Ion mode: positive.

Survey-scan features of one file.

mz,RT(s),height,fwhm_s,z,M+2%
604.583,948,1.5e2,4,-,-
554.568,949,1.7e2,30,1,-
618.602,949,1.5e2,15,-,-
616.589,949,1.3e2,9,-,-
548.520,949,1.3e2,5,-,-
562.539,951,1.7e2,14,-,-
548.527,951,1.3e2,7,-,-
550.540,952,1.6e2,16,-,-
604.594,953,1.6e2,4,-,-
562.547,954,1.5e2,4,-,-
602.566,954,1.2e2,5,-,-
604.587,955,1.8e2,11,1,-
554.572,955,1.5e2,3,-,-
536.523,955,1.4e2,27,-,-
566.570,956,2.0e2,8,-,-
646.636,956,1.3e2,14,-,-
578.571,956,2.1e2,31,1,-
552.555,956,1.9e2,11,-,-
588.553,957,1.2e2,24,1,-
284.303,957,2.1e2,5,-,-
564.561,957,1.8e2,4,-,-
636.640,957,1.2e2,6,-,-
634.630,958,1.6e2,16,-,-
610.629,958,1.4e2,6,-,-
616.587,959,1.3e2,7,-,-
636.649,959,1.3e2,13,-,-
596.607,960,1.5e2,11,-,-
562.535,960,1.3e2,16,-,-
648.645,960,1.4e2,25,-,-
620.619,961,1.8e2,30,-,-
310.312,961,1.1e3,4,-,-
311.321,961,3.0e2,5,-,-
582.600,962,1.6e2,13,-,-
608.619,963,1.6e2,5,-,-
622.634,963,1.6e2,37,-,-
580.580,963,2.0e2,4,-,-
564.554,963,1.8e2,11,-,-
566.574,964,2.1e2,7,-,-
568.580,964,1.4e2,3,-,-
646.628,964,1.2e2,8,-,-
618.606,965,1.5e2,14,-,-
594.600,965,1.9e2,38,-,-
576.553,966,1.5e2,12,-,-
538.535,966,1.5e2,5,-,-
602.576,967,1.3e2,17,-,-
606.602,967,1.9e2,49,1,-
618.596,967,1.7e2,11,-,-
582.590,968,1.6e2,6,-,-
632.619,968,1.4e2,25,1,-
634.638,969,1.5e2,8,-,-
580.584,969,2.2e2,10,-,-
566.567,970,2.0e2,4,-,-
540.552,970,1.2e2,14,-,-
336.332,971,2.2e2,4,-,-
592.594,971,2.1e2,3,-,-
524.525,971,1.3e2,8,-,-
538.542,971,1.5e2,8,-,-
596.614,971,1.4e2,15,-,-
662.664,971,1.2e2,20,-,-
646.636,974,1.2e2,7,-,-
632.621,975,1.5e2,24,-,-
604.583,975,1.5e2,4,1,-
636.655,975,1.5e2,4,-,-
576.553,975,1.5e2,15,-,-
602.573,976,1.2e2,8,-,-
564.551,977,1.6e2,5,-,-
568.583,977,1.6e2,25,-,-
538.537,977,1.5e2,11,-,-
624.651,977,1.2e2,5,-,-
630.603,977,1.2e2,50,-,-
604.589,978,1.6e2,19,-,-
534.508,978,1.2e2,6,-,-
566.574,978,1.9e2,4,1,-
580.588,979,1.9e2,22,-,-
550.540,979,1.5e2,19,-,-
578.571,980,1.9e2,12,-,-
582.597,980,1.7e2,7,-,-
564.557,980,1.6e2,7,-,-
592.590,980,1.9e2,11,-,-
608.614,981,1.8e2,18,-,-
554.570,981,1.3e2,8,-,-
650.667,981,1.3e2,6,-,-
582.604,982,1.6e2,3,-,-
596.608,982,1.4e2,8,-,-
634.634,983,1.5e2,9,-,-
540.559,983,1.2e2,8,-,-
536.524,984,1.2e2,19,-,-
608.619,986,1.7e2,17,-,-
590.572,987,1.7e2,40,-,-
590.568,987,1.3e2,7,-,-
594.598,988,1.9e2,9,-,-
538.540,988,1.3e2,14,-,-
596.620,988,1.3e2,11,-,-
620.616,989,1.7e2,37,-,-
606.598,989,1.6e2,4,-,-
606.606,991,1.8e2,9,1,-
554.566,991,1.3e2,10,-,-
610.630,991,1.2e2,8,-,-
610.195,991,1.2e2,4,-,-
101.072,992,1.7e2,85,-,-
622.630,992,1.6e2,21,-,-
576.556,993,1.3e2,20,-,-
634.625,993,1.5e2,7,-,-
618.595,994,1.5e2,13,-,-
636.650,995,1.5e2,13,-,-
650.662,995,1.4e2,8,-,-
562.533,995,1.2e2,5,-,-
610.621,996,1.3e2,16,-,-
566.572,996,1.7e2,6,-,-
592.582,997,1.6e2,4,-,-
632.609,997,1.4e2,9,-,-
636.631,998,1.4e2,4,-,-
414.278,999,4.5e2,5,1,-
578.576,999,1.6e2,8,-,-
413.268,1000,1.9e3,5,-,-
391.291,1000,4.7e2,4,1,-
803.561,1000,2.8e2,3,1,-
594.602,1000,1.8e2,7,-,-
149.029,1000,1.7e2,4,-,-
618.604,1000,1.5e2,8,-,-
606.597,1001,1.8e2,12,1,-
638.648,1001,1.2e2,8,-,-
393.302,1001,5.7e2,4,-,-
566.571,1001,1.4e2,6,-,-
646.636,1002,1.4e2,6,-,-
226.959,1003,1.7e2,30,-,-
616.584,1003,1.2e2,5,-,-
552.550,1005,1.3e2,14,-,-
564.554,1007,1.5e2,4,-,-
634.626,1007,1.4e2,3,-,-
650.665,1008,1.5e2,8,-,-
660.650,1008,1.2e2,7,-,-
632.620,1008,1.5e2,7,-,-
594.594,1009,1.7e2,4,-,-
622.621,1009,1.5e2,6,-,-
536.177,1009,1.2e2,4,-,-
634.633,1011,1.6e2,4,-,-
592.582,1011,1.9e2,12,-,-
606.604,1011,1.8e2,10,-,-
636.636,1011,1.5e2,8,-,-
604.593,1011,1.4e2,4,-,-
576.545,1011,1.2e2,7,-,-
538.534,1012,1.2e2,13,-,-
393.300,1013,3.9e2,3,-,-
632.622,1013,1.3e2,5,-,-
634.625,1013,1.7e2,4,-,-
660.648,1013,1.3e2,7,-,-
602.573,1014,1.2e2,10,-,-
582.605,1014,1.4e2,13,-,-
576.557,1015,1.3e2,3,-,-
593.582,1015,1.2e2,9,-,-
604.587,1015,1.5e2,9,-,-
609.610,1016,1.2e2,8,-,-
618.596,1017,1.6e2,19,-,-
646.626,1017,1.5e2,13,-,-
340.360,1019,3.0e2,5,-,-
339.341,1020,2.1e3,3,-,-
250.182,1020,6.5e2,4,-,-
675.682,1020,4.7e2,3,1,-
321.320,1020,3.9e2,4,-,-
322.328,1020,1.4e2,3,-,-
228.201,1020,1.4e2,3,-,-
266.181,1020,1.3e2,6,-,-
360.333,1020,1.2e2,4,-,-
312.332,1020,1.8e2,3,1,-
607.598,1022,1.3e2,4,-,-
602.574,1022,1.3e2,5,-,-
592.587,1023,2.3e2,19,-,-
610.618,1023,1.7e2,2,-,-
538.536,1023,1.4e2,10,1,-
674.656,1023,1.3e2,6,-,-
576.553,1023,1.6e2,2,-,-
579.566,1023,1.3e2,12,-,-
562.542,1023,1.3e2,16,-,-
560.522,1023,1.2e2,13,-,-
606.606,1024,2.4e2,7,-,-
605.590,1024,1.3e2,5,-,-
634.632,1024,2.2e2,16,-,-
636.646,1024,2.0e2,15,-,-
574.540,1024,1.2e2,19,-,-
617.578,1024,1.2e2,10,-,-
550.545,1025,1.6e2,5,-,-
664.671,1025,1.6e2,8,-,-
649.648,1025,1.4e2,5,-,-
661.634,1025,1.3e2,9,-,-
580.585,1026,2.2e2,56,-,-
564.556,1026,1.9e2,14,-,-
552.553,1026,1.9e2,14,-,-
624.642,1026,1.6e2,17,-,-
562.532,1026,1.5e2,7,-,-
579.572,1026,1.2e2,6,-,-
576.546,1026,1.7e2,4,-,-
638.658,1026,1.5e2,10,-,-
648.646,1027,1.9e2,15,-,-
610.628,1027,1.8e2,3,-,-
582.596,1027,1.7e2,18,-,-
536.524,1027,1.5e2,11,-,-
678.694,1027,1.3e2,7,-,-
602.563,1027,1.5e2,4,-,-
652.667,1028,1.4e2,7,-,-
588.560,1028,1.4e2,5,-,-
604.589,1028,1.9e2,7,-,-
616.587,1028,1.6e2,26,-,-
658.624,1028,1.4e2,16,-,-
685.446,1029,2.1e3,6,1,-
694.509,1029,7.5e2,6,1,-
593.583,1029,1.3e2,4,-,-
742.508,1029,9.8e2,6,1,16
763.532,1029,8.6e2,6,-,-
764.544,1029,7.7e2,6,1,9
663.464,1029,7.3e2,6,1,-
708.529,1029,5.2e2,6,1,15
750.534,1029,3.6e2,5,-,-
680.482,1029,1.4e2,6,-,-
747.538,1029,1.3e2,7,-,-
662.657,1030,1.8e2,9,-,-
568.584,1030,1.7e2,8,-,-
619.590,1030,1.3e2,12,-,-
578.573,1031,2.1e2,6,-,-
608.615,1031,2.5e2,39,-,-
624.637,1031,1.7e2,9,-,-
635.626,1031,1.4e2,5,-,-
692.699,1031,1.2e2,4,-,-
645.612,1031,1.2e2,10,-,-
630.599,1032,1.5e2,18,-,-
576.557,1032,1.8e2,11,-,-
614.561,1032,1.3e2,7,-,-
548.517,1032,1.3e2,4,-,-
579.572,1032,1.2e2,5,-,-
647.628,1033,1.3e2,11,-,-
644.610,1034,1.6e2,27,-,-
158.971,1034,1.4e2,22,-,-
581.584,1034,1.2e2,5,-,-
603.553,1034,1.2e2,5,-,-
594.599,1035,2.4e2,45,-,-
638.640,1035,1.8e2,7,-,-
550.531,1035,1.7e2,4,-,-
538.538,1035,1.7e2,28,-,-
524.517,1035,1.4e2,14,-,-
632.606,1035,2.0e2,5,-,-
576.549,1035,1.7e2,8,-,-
566.569,1036,2.1e2,38,3,-
564.553,1036,2.0e2,9,-,-
590.568,1036,1.9e2,14,-,-
660.647,1036,1.8e2,6,-,-
430.920,1036,1.7e2,21,-,-
644.620,1036,1.6e2,10,-,-
621.611,1036,1.5e2,6,-,-
619.601,1036,1.4e2,14,-,-
574.547,1036,1.3e2,2,-,-
606.599,1036,2.4e2,32,-,-
636.644,1036,2.3e2,19,-,-
648.648,1036,2.2e2,25,-,-
596.609,1036,2.2e2,37,-,-
618.601,1036,2.1e2,19,-,-
650.656,1036,1.9e2,31,-,-
568.579,1036,1.6e2,7,-,-
226.959,1037,2.8e2,32,-,-
579.565,1037,1.4e2,9,-,-
605.575,1037,1.3e2,3,-,-
635.636,1037,1.5e2,7,-,-
663.651,1037,1.3e2,6,-,-
582.600,1038,1.8e2,14,-,-
674.662,1038,1.6e2,14,-,-
690.699,1038,1.4e2,7,-,-
651.651,1038,1.4e2,4,-,-
658.634,1038,1.4e2,8,-,-
560.522,1038,1.2e2,12,-,-
634.634,1038,2.2e2,5,-,-
631.595,1038,1.3e2,14,-,-
421.337,1039,2.8e2,13,-,-
632.615,1039,2.1e2,24,-,-
664.676,1039,1.8e2,10,1,-
524.524,1039,1.5e2,3,-,-
688.683,1039,1.2e2,5,-,-
578.569,1039,2.2e2,25,-,-
607.595,1039,1.6e2,13,-,-
540.547,1039,1.5e2,6,-,-
637.630,1039,1.4e2,6,-,-
620.615,1040,2.6e2,58,-,-
633.615,1040,1.3e2,18,-,-
645.610,1040,1.2e2,13,-,-
621.614,1042,1.5e2,10,-,-
554.565,1042,1.5e2,27,-,-
524.525,1042,1.4e2,6,-,-
158.970,1042,1.4e2,4,-,-
609.611,1042,1.3e2,6,-,-
630.599,1042,1.7e2,14,-,-
605.579,1042,1.3e2,14,-,-
647.629,1042,1.2e2,3,-,-
592.586,1043,2.2e2,10,-,-
562.540,1043,1.5e2,24,-,-
646.638,1043,1.9e2,6,-,-
662.660,1043,1.9e2,14,-,-
638.662,1043,1.6e2,8,-,-
610.625,1044,2.0e2,21,-,-
602.569,1044,1.5e2,23,-,-
595.598,1044,1.5e2,46,-,-
672.640,1044,1.3e2,7,-,-
661.645,1044,1.2e2,4,-,-
565.549,1044,1.2e2,10,-,-
637.637,1044,1.2e2,5,-,-
704.703,1044,1.3e2,4,-,-
588.553,1045,1.6e2,18,-,-
548.522,1045,1.4e2,12,-,-
579.566,1045,1.2e2,3,-,-
618.602,1045,2.1e2,15,-,-
678.679,1045,1.5e2,4,-,-
568.586,1046,1.7e2,10,-,-
635.629,1046,1.3e2,3,-,-
622.628,1047,2.5e2,37,-,-
663.665,1047,1.3e2,5,-,-
797.542,1047,1.3e2,3,-,-
690.682,1047,1.3e2,6,-,-
524.518,1047,1.2e2,4,-,-
649.641,1048,1.2e2,7,-,-
564.556,1048,1.9e2,13,-,-
646.629,1048,1.9e2,35,-,-
652.661,1048,1.6e2,5,-,-
616.580,1048,1.5e2,16,-,-
638.653,1048,1.5e2,4,-,-
658.618,1048,1.4e2,5,-,-
651.655,1049,1.3e2,6,-,-
608.617,1049,2.4e2,23,1,-
606.600,1049,2.2e2,21,-,-
632.614,1049,1.9e2,20,-,-
676.680,1049,1.5e2,12,1,86
593.581,1049,1.5e2,15,-,-
619.596,1049,1.5e2,4,-,-
591.559,1049,1.2e2,3,-,-
576.554,1050,1.7e2,13,-,-
623.624,1050,1.5e2,8,-,-
680.685,1050,1.2e2,5,-,-
582.596,1050,1.8e2,13,-,-
540.549,1050,1.6e2,10,-,-
574.537,1050,1.2e2,15,-,-
577.548,1050,1.2e2,8,-,-
590.567,1051,2.0e2,32,1,-
630.609,1051,1.6e2,6,-,-
603.571,1051,1.3e2,10,-,-
660.639,1051,1.7e2,10,-,-
635.624,1051,1.4e2,13,-,-
624.631,1052,2.0e2,9,-,-
552.553,1052,1.9e2,17,-,-
644.613,1052,1.5e2,5,-,-
592.578,1052,2.0e2,3,-,-
536.522,1052,1.4e2,24,-,-
548.518,1052,1.4e2,6,-,-
603.558,1052,1.3e2,5,-,-
702.684,1052,1.2e2,3,-,-
661.639,1052,1.2e2,13,-,-
550.543,1053,1.8e2,8,-,-
650.665,1053,1.8e2,5,-,-
554.557,1053,1.6e2,7,-,-
568.579,1053,1.6e2,9,-,-
649.649,1053,1.4e2,4,-,-
609.610,1053,1.2e2,7,-,-
674.663,1053,1.4e2,9,-,-
658.619,1053,1.3e2,4,-,-
688.674,1054,1.3e2,9,-,-
631.587,1054,1.2e2,7,-,-
624.641,1054,1.5e2,6,-,-
618.594,1055,1.4e2,4,-,-
650.652,1057,1.3e2,3,-,-
158.971,1059,2.3e2,20,-,-
634.887,1059,2.5e2,11,-,-
498.908,1059,2.4e2,9,-,-
1110.813,1059,1.3e2,8,-,-
226.958,1060,5.0e2,18,-,-
770.858,1060,3.3e2,9,-,-
702.877,1060,2.9e2,6,-,-
362.932,1060,2.3e2,10,-,-
678.695,1060,1.3e2,4,-,-
676.669,1060,1.3e2,5,-,-
430.921,1060,4.1e2,13,-,-
906.844,1060,2.2e2,10,-,-
974.844,1060,1.9e2,10,-,-
624.644,1060,1.4e2,6,-,-
607.597,1061,1.4e2,16,-,-
566.896,1061,2.5e2,12,-,-
1042.828,1061,1.5e2,10,-,-
663.668,1061,1.2e2,9,-,-
580.586,1062,1.9e2,9,1,-
650.662,1062,1.8e2,4,-,-
605.588,1062,1.2e2,7,-,-
648.648,1062,1.8e2,9,-,-
646.623,1062,1.5e2,8,-,-
674.652,1062,1.3e2,7,-,-
650.656,1063,1.7e2,8,-,-
604.583,1063,1.7e2,7,-,-
662.663,1063,1.6e2,5,-,-
602.564,1063,1.2e2,14,-,-
578.567,1063,1.8e2,11,-,-
568.581,1063,1.5e2,9,-,-
651.664,1063,1.3e2,5,-,-
678.683,1063,1.3e2,4,-,-
588.557,1063,1.3e2,2,-,-
622.635,1064,2.0e2,5,-,-
616.581,1064,1.4e2,12,-,-
608.611,1064,2.0e2,9,-,-
